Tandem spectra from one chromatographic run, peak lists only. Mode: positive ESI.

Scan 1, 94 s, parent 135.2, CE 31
89.1 1000
107.1 16

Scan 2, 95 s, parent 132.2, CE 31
86.1 1000

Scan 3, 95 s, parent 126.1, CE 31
109.1 1000

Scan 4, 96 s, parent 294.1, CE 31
248.2 11
276.1 1000

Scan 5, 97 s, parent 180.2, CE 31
105.1 25
110.1 214
111.2 21
132.1 27
133.1 336
134.1 471
135.2 422
137.1 1000
138.2 149
139.2 31
144.5 37
145.2 36
148.0 37
149.1 37
151.0 39
152.1 85
153.1 23
161.0 66
162.1 486
163.1 824
165.2 43
180.1 542

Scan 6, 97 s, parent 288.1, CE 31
270.1 1000

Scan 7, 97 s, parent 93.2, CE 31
57.2 126
75.0 1000

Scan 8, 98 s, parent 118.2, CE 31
72.1 1000
100.1 23

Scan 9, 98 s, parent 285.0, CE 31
153.2 1000

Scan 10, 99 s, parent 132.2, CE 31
86.2 1000
114.1 17

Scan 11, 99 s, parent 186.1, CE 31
95.1 51
104.0 49
110.1 563
111.2 63
120.0 72
123.2 213
126.1 57
138.3 46
139.2 178
140.1 117
142.4 63
143.1 89
149.1 76
151.1 147
153.1 55
156.2 41
157.1 267
158.2 82
167.1 937
168.2 576
169.0 1000
170.0 594

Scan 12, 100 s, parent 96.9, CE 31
55.1 323
67.2 119
69.1 992
79.1 1000
88.1 79

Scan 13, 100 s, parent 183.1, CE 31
105.2 10
126.1 59
134.2 31
135.2 41
136.1 37
137.1 11
140.2 10
151.1 16
152.1 19
155.1 1000
156.1 66
164.1 47
165.1 28
166.1 12
183.1 26

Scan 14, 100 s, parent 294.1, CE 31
130.2 17
210.3 12
247.1 15
276.1 1000

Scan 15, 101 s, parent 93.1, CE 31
57.1 110
75.1 1000

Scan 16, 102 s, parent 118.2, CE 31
72.1 1000
100.1 23

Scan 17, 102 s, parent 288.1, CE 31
138.1 12
189.2 15
270.1 1000

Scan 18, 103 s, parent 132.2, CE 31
86.2 1000
113.1 10
114.1 14

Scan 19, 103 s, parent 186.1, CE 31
95.0 73
104.1 53
110.1 640
111.1 87
120.1 61
123.2 209
125.2 55
126.2 69
138.2 57
139.1 239
140.2 129
143.0 105
149.1 78
150.2 49
151.1 125
153.1 66
157.1 244
158.1 63
167.1 1000
168.2 533
169.0 946
170.0 560

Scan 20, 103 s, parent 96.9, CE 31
55.2 494
67.2 87
68.1 16
69.1 1000
70.2 29
79.1 793
88.1 17
97.2 13

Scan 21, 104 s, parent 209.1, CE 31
94.2 17
136.1 10
163.1 25
192.0 1000

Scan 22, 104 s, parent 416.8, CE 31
146.1 24
150.1 15
192.2 251
209.1 1000

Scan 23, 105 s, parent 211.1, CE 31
95.2 11
164.1 22
192.2 52
193.1 1000
194.1 177

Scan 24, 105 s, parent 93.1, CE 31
57.1 120
75.1 1000

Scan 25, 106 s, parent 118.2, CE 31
72.1 1000
100.1 21

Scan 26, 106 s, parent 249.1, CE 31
103.1 14
120.1 213
144.1 304
161.0 221
189.0 24
203.1 100
207.1 248
231.0 1000

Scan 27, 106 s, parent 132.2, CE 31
86.2 1000
113.0 11
114.0 16

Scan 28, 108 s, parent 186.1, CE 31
102.3 59
103.2 88
110.0 694
111.2 72
120.1 63
123.1 206
126.1 86
138.2 62
139.1 172
140.1 135
141.1 61
142.2 74
143.1 88
149.1 92
151.1 144
157.1 188
158.1 140
166.5 88
167.1 943
168.2 633
169.0 1000
170.0 378

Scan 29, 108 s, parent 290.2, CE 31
171.2 22
272.2 1000

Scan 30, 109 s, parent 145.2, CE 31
85.1 1000
86.2 67
98.1 45
99.1 144
101.1 14
102.1 12
103.2 51
116.3 20
127.0 932
128.1 15

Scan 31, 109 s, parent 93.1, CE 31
57.0 96
61.1 17
75.1 1000

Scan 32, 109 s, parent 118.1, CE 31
72.1 1000
100.1 17

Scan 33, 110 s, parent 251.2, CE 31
137.2 13
138.2 15
157.3 11
162.1 96
177.1 50
178.1 55
179.1 726
180.2 162
191.1 721
192.1 86
193.1 32
205.0 154
206.2 35
222.2 12
223.1 24
233.1 1000
234.2 160
251.1 86

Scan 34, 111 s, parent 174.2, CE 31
126.3 15
127.2 210
128.2 1000
156.1 17
157.2 27

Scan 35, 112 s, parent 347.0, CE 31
128.2 48
174.1 1000

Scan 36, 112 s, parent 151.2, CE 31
70.4 21
81.3 34
86.0 16
89.0 68
91.3 32
93.2 79
95.4 28
100.3 16
104.2 20
107.1 579
108.5 32
109.2 375
110.2 57
111.2 29
123.0 1000
123.8 90
130.9 111
131.9 191
133.2 472
134.2 85
135.2 85
151.1 768

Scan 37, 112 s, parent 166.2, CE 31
120.1 1000
121.2 18
149.1 39

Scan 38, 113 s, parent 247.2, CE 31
72.1 118
118.2 1000
130.2 14
148.1 14
164.1 21
184.1 56
200.1 10
201.1 13
228.1 28
229.1 129
230.1 350

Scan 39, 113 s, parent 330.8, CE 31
120.1 58
166.1 1000
313.1 15

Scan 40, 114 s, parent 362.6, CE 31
166.1 37
195.1 35
196.0 70
197.0 54
198.1 86
199.0 34
200.1 67
278.4 28
285.0 28
286.1 62
287.1 63
301.1 42
302.3 41
315.7 56
316.4 69
317.2 30
338.9 44
344.1 1000
345.2 136
351.4 47
353.4 41
356.2 40

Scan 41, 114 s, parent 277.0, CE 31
147.1 1000
230.0 17
231.1 29
232.0 32
234.2 15
235.2 26
258.2 31
259.1 307

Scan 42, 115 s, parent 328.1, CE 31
310.1 1000

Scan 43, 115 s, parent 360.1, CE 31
124.1 39
180.2 46
198.1 1000

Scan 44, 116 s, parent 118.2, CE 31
72.1 1000
100.1 20

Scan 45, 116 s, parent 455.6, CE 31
156.1 217
157.2 436
185.1 992
265.1 401
271.2 259
275.3 162
280.1 299
293.1 254
319.2 163
337.9 233
374.0 463
374.6 330
382.3 153
413.4 179
427.7 208
428.5 165
436.8 1000
437.6 512
442.2 731
443.0 173
444.1 149
445.9 650

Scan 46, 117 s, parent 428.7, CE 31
347.7 1000

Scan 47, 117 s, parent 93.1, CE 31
57.1 129
74.1 16
75.1 1000

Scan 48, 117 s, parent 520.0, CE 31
154.2 26
196.1 1000
358.0 206

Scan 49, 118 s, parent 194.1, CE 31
58.1 48
70.2 450
121.2 83
135.2 113
137.2 40
147.0 132
148.1 396
149.0 279
150.1 47
151.2 153
152.2 175
161.3 128
162.0 1000
164.2 183
165.1 893
166.1 284
167.0 73
175.1 208
176.1 508
177.1 263
180.0 45
194.1 445

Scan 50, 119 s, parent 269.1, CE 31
206.0 151
223.1 275
224.2 16
252.0 1000
253.0 65

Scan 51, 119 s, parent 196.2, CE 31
70.2 47
89.1 133
107.1 20
121.1 1000
133.1 144
137.2 14
138.1 14
140.2 56
151.2 42
153.1 17
154.1 16
164.0 922
168.1 975
169.2 80
177.1 82
178.1 48
179.1 18
181.1 119
182.2 14
196.2 42

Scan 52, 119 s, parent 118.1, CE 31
72.1 1000
100.1 16

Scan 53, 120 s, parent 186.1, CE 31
95.1 39
110.0 565
111.1 61
123.1 215
125.1 46
126.1 84
138.1 53
139.1 192
140.1 100
141.0 53
142.1 52
143.0 81
149.2 70
151.1 123
153.2 44
154.1 38
157.1 174
158.1 83
167.0 914
168.2 497
169.0 1000
170.0 282

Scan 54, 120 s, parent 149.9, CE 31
73.2 17
87.2 18
93.2 19
100.0 20
102.5 25
103.1 60
104.1 76
105.2 35
106.0 11
107.1 55
114.1 17
117.0 53
119.0 13
121.0 1000
122.1 96
123.1 27
130.0 18
131.1 246
132.2 311
133.1 920
138.9 13
150.2 16

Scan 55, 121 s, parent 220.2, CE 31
72.1 24
90.1 415
116.1 46
174.1 38
184.2 245
202.1 1000

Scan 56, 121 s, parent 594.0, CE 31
192.1 21
239.1 60
258.1 39
316.9 19
356.2 17
375.1 57
414.4 12
415.1 107
432.0 1000
576.0 34
577.1 24

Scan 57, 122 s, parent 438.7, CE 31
152.1 464
153.0 84
196.2 91
222.6 120
223.2 1000
224.2 107
276.2 136
309.0 145
339.2 101
354.3 156
363.0 248
364.8 129
373.2 127
376.7 135
378.2 132
379.2 197
411.4 146
420.2 173
421.1 620
422.3 102
423.2 146
430.6 268

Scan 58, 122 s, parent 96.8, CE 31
55.1 451
57.1 22
67.2 71
68.1 12
69.1 870
79.1 1000
97.1 15

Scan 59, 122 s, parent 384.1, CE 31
220.2 32
221.1 37
252.1 1000
253.2 52

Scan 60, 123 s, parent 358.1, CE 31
137.2 25
154.1 30
196.1 1000
340.2 32
341.2 11

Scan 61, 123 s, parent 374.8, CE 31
208.1 15
223.4 16
242.1 14
264.0 14
271.2 20
278.5 17
299.0 289
300.2 51
301.9 20
309.3 19
315.6 39
328.0 16
335.1 18
337.8 14
340.2 710
343.0 19
356.3 163
357.3 326
358.1 1000
359.2 25
365.7 15
367.2 17

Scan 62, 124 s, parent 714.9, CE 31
279.2 37
357.5 336
358.1 1000
373.3 81
406.2 43
432.4 37
435.4 49
448.4 44
506.4 45
520.1 47
552.4 236
553.2 100
558.0 39
595.6 99
613.1 61
626.0 114
641.5 39
677.0 62
679.3 46
680.7 34
682.3 58
686.3 55

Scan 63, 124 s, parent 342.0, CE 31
121.0 28
138.1 38
180.2 1000
223.2 48
253.1 28
267.1 28
269.9 37
279.7 30
281.1 74
295.1 88
296.2 52
299.1 33
305.7 27
306.5 30
323.1 101
324.2 332
325.1 190
326.2 74
327.2 31
332.4 48
333.5 86
334.2 32

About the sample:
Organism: Rattus norvegicus
MS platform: Thermo Q Exactive Orbitrap
Study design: Study of cerebral metabolite pools in rat brain after acute cocaine injection and after withdrawal following repeated cocaine, compared with controls.
Run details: material: brain tissue; method: positive mode, reversed phase C18-PFP; chromatography: Reversed phase; ACE Excel 2 C18-PFP (100 x 2.1mm, 2um)
Study: Cocaine administration and withdrawal
